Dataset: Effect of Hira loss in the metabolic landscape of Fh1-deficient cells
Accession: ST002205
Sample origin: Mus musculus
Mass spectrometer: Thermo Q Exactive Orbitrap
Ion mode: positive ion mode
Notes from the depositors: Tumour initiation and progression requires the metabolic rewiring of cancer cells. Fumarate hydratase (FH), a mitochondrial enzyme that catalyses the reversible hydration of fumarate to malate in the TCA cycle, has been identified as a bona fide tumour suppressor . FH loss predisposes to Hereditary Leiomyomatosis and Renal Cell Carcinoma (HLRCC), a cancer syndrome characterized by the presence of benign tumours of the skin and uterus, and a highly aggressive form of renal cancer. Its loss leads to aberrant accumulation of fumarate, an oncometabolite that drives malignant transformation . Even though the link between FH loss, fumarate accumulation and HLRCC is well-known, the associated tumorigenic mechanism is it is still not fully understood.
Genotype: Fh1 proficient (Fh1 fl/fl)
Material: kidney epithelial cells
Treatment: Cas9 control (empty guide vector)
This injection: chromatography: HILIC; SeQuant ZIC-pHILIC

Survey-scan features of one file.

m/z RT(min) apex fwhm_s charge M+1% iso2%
358.163 9.72 4.7e7 16 1 15 4
84.044 9.73 3.1e7 13 1 4 -
101.071 9.73 2.4e7 5 1 5 -
169.058 9.73 8.6e6 17 1 7 -
102.055 9.73 2.9e6 10 - - -
147.076 9.75 1.3e9 14 1 5 1
130.050 9.75 7.2e8 15 1 5 1
171.076 9.75 4.5e7 15 1 8 -
148.073 9.75 9.5e6 14 1 5 -
79.021 9.75 2.9e6 22 - - -
148.080 9.79 7.7e7 15 1 10 1
131.053 9.79 3.8e7 15 1 2 -
90.055 9.87 4.2e7 5 1 5 -
133.061 9.89 3.6e6 12 - - -
170.057 9.91 1.2e7 25 1 5 -
95.060 9.91 4.7e6 5 - - -
90.055 9.93 5.3e7 10 1 4 -
104.070 9.93 4.9e7 13 1 4 1
86.060 9.93 6.0e6 7 1 6 -
87.044 9.95 5.3e6 8 1 3 -
315.158 9.96 8.7e6 15 - - -
112.087 9.96 8.2e6 3 - - -
301.142 9.96 6.0e6 12 - - -
87.044 9.96 5.7e6 8 - - -
112.087 10.00 9.2e6 13 - - -
118.086 10.02 4.2e6 8 1 6 4
95.060 10.06 4.9e6 9 - - -
76.039 10.08 1.4e7 7 - - -
132.077 10.14 1.9e7 5 1 4 -
367.164 10.14 7.2e6 25 1 17 -
445.164 10.14 7.2e6 14 1 17 10
423.182 10.16 3.8e7 14 1 15 8
258.110 10.16 2.3e7 5 1 8 -
104.070 10.16 1.7e7 8 1 4 -
234.077 10.16 1.4e7 21 1 8 4
83.060 10.16 1.0e7 13 1 4 -
95.060 10.16 7.8e6 19 1 6 -
110.071 10.16 6.4e6 12 1 7 -
124.087 10.16 6.0e6 31 1 9 2
250.051 10.16 3.0e6 19 - - -
212.095 10.18 7.1e8 96 1 7 5
76.039 10.18 3.1e7 8 1 3 -
112.087 10.22 7.2e6 6 - - -
212.105 10.22 4.6e6 61 - - -
106.050 10.24 4.0e7 12 1 3 1
112.087 10.25 8.6e6 23 - - -
270.148 10.25 3.0e6 22 - - -
83.060 10.31 7.1e6 13 - - -
219.097 10.31 4.0e6 10 1 10 -
559.157 10.31 3.0e6 8 1 21 -
104.070 10.33 1.1e7 14 - - -
214.098 10.35 4.8e6 67 - - -
348.069 10.35 2.9e6 13 1 13 -
227.113 10.35 2.9e6 10 1 13 -
519.178 10.37 1.4e7 30 1 23 10
216.063 10.39 3.1e7 10 1 6 -
427.150 10.39 7.8e6 10 1 15 3
308.090 10.41 1.2e8 25 1 10 4
664.115 10.41 1.3e7 22 1 27 7
84.044 10.41 1.1e7 6 - - -
95.060 10.45 4.4e6 9 - - -
212.087 10.45 4.2e6 44 - - -
148.054 10.45 3.8e6 11 - - -
148.053 10.45 2.8e6 10 - - -
102.055 10.47 1.4e7 8 1 6 -
148.060 10.49 6.0e8 11 1 0 1
130.050 10.49 1.2e8 13 1 6 1
149.064 10.49 3.5e7 11 1 2 1
171.076 10.49 8.9e6 13 1 8 -
332.561 10.49 6.5e6 22 2 28 -
359.147 10.50 1.1e7 15 1 16 4
159.076 10.52 3.2e6 3 - - -
83.060 10.54 5.9e6 7 - - -
194.084 10.56 1.1e7 105 - - -
124.087 10.56 4.7e6 7 - - -
330.072 10.56 3.6e6 27 1 13 -
176.103 10.60 2.2e7 9 1 7 -
159.076 10.60 1.1e7 7 1 6 -
123.055 10.60 3.7e6 32 1 9 -
125.071 10.60 2.7e6 318 - - -
101.071 10.62 1.5e7 28 - - -
104.070 10.62 1.2e7 18 - - -
112.087 10.62 9.2e6 15 - - -
83.060 10.62 7.2e6 7 - - -
233.076 10.62 4.8e6 9 - - -
249.108 10.64 1.5e7 10 1 10 2
95.060 10.66 4.7e6 40 - - -
306.129 10.72 1.6e7 9 1 12 2
83.060 10.74 5.4e6 7 - - -
124.087 10.75 4.5e6 39 - - -
162.076 10.77 3.6e6 9 - - -
134.045 10.79 1.3e7 10 1 6 -
101.071 10.91 1.2e7 16 - - -
184.073 10.97 1.9e9 28 1 5 1
367.139 10.97 8.9e7 24 1 11 2
396.164 10.97 6.9e6 32 - - -
206.055 10.97 6.6e6 37 - - -
245.113 10.97 6.4e6 13 1 13 -
185.071 10.97 5.7e6 28 - - -
428.178 10.97 3.8e6 12 1 16 -
125.000 10.97 3.8e6 28 - - -
262.050 10.99 4.0e7 51 - - -
578.226 11.04 6.1e6 19 - - -
184.084 11.06 5.8e6 23 - - -
427.105 11.08 7.6e6 24 1 14 -
184.080 11.10 8.9e6 25 - - -
395.160 11.14 4.8e7 34 - - -
105.110 11.14 6.2e6 7 1 3 -
104.107 11.16 1.1e8 12 1 5 -
205.082 11.16 8.1e6 9 1 8 -
104.071 11.24 5.8e6 7 - - -
231.097 11.24 3.8e6 10 1 11 -
399.144 11.27 1.3e7 18 - - -
131.118 11.29 4.0e6 13 - - -
112.087 11.33 1.3e7 16 - - -
101.071 11.35 2.0e7 65 - - -
104.071 11.35 1.1e7 15 - - -
83.060 11.35 8.6e6 39 - - -
95.060 11.35 6.9e6 10 - - -
90.091 11.35 3.4e6 111 - - -
88.076 11.35 2.8e6 6 - - -
265.111 11.39 4.7e7 16 1 12 5
234.077 11.39 1.6e7 20 1 7 4
122.071 11.39 7.1e6 13 1 6 2
124.087 11.39 5.1e6 28 - - -
144.982 11.39 4.5e6 39 - - -
144.048 11.39 3.4e6 12 - - -
143.081 11.41 3.8e6 52 - - -
132.077 11.47 2.8e6 6 - - -
212.043 11.53 6.2e7 8 1 5 1
608.088 11.53 6.0e6 10 1 18 6
204.086 11.53 3.1e6 9 - - -
423.130 11.54 6.8e6 8 1 13 2
132.077 11.54 4.1e6 8 - - -
395.109 11.54 3.4e6 10 1 11 -
112.087 11.70 7.1e6 22 - - -
399.144 11.72 7.4e6 10 1 16 4
335.073 11.72 3.1e6 9 1 15 -
104.070 11.74 9.3e6 19 - - -
156.077 11.74 3.5e6 12 1 6 -
315.158 11.74 3.4e6 15 1 14 -
112.087 11.80 6.8e6 12 - - -
639.123 11.80 4.2e6 6 1 20 -
428.036 11.82 7.8e6 20 1 13 2
258.662 11.85 3.2e6 16 2 32 -
83.060 11.87 5.7e6 30 - - -
124.087 11.95 5.4e6 16 - - -
144.982 11.95 5.2e6 178 - - -
130.050 11.95 3.1e6 8 - - -
338.076 11.97 5.7e6 8 1 10 -
147.076 12.18 3.4e6 59 - - -
124.087 12.22 3.8e6 10 - - -
104.070 12.24 5.2e6 14 - - -
83.060 12.24 5.2e6 35 - - -
143.081 12.24 2.8e6 23 - - -
242.642 12.32 1.2e7 10 2 24 -
124.087 12.32 3.8e6 8 - - -
584.088 12.36 5.4e6 9 1 16 5
405.009 12.36 3.2e6 10 1 12 -
422.035 12.36 3.0e6 9 1 11 -
112.087 12.39 4.0e6 6 - - -
112.087 12.45 5.0e6 10 - - -
104.070 12.47 5.6e6 16 - - -
124.087 12.51 4.1e6 20 - - -
212.084 12.65 3.8e6 110 - - -
508.002 12.67 1.6e7 20 1 12 4
101.071 12.67 1.4e7 33 - - -
104.070 12.67 8.0e6 17 - - -
112.087 12.67 7.7e6 24 - - -
83.060 12.67 6.5e6 8 - - -
95.060 12.67 3.8e6 29 - - -
79.021 12.67 3.5e6 16 - - -
90.091 12.67 2.9e6 91 - - -
203.150 12.78 7.1e6 13 1 8 -
212.105 12.78 3.6e6 198 - - -
83.060 12.84 4.3e6 8 - - -
188.115 12.92 6.0e6 9 2 15 -
124.087 12.92 3.6e6 17 - - -
104.070 13.03 5.8e6 11 - - -
137.071 13.11 1.2e8 13 1 0 -
138.074 13.13 8.6e6 13 1 3 -
124.087 13.13 3.4e6 29 - - -
79.021 13.17 3.1e6 36 - - -
95.060 13.21 3.0e6 6 - - -
263.087 13.21 2.8e6 8 1 10 -
357.249 13.27 4.6e6 13 1 23 -
179.128 13.27 2.8e6 13 2 22 -
104.070 13.31 6.1e6 11 - - -
189.160 13.33 5.1e6 12 1 9 -
104.070 13.54 5.5e6 7 - - -
104.071 13.62 6.0e6 11 - - -
124.087 13.62 3.2e6 7 1 9 -
104.071 13.77 7.2e6 21 - - -
112.087 13.77 6.3e6 58 - - -
95.060 13.77 4.2e6 28 - - -
79.021 13.77 3.7e6 28 - - -
124.087 13.97 3.2e6 8 - - -
143.081 13.97 2.8e6 126 - - -
112.087 13.99 5.5e6 13 - - -
95.060 14.07 3.5e6 15 - - -
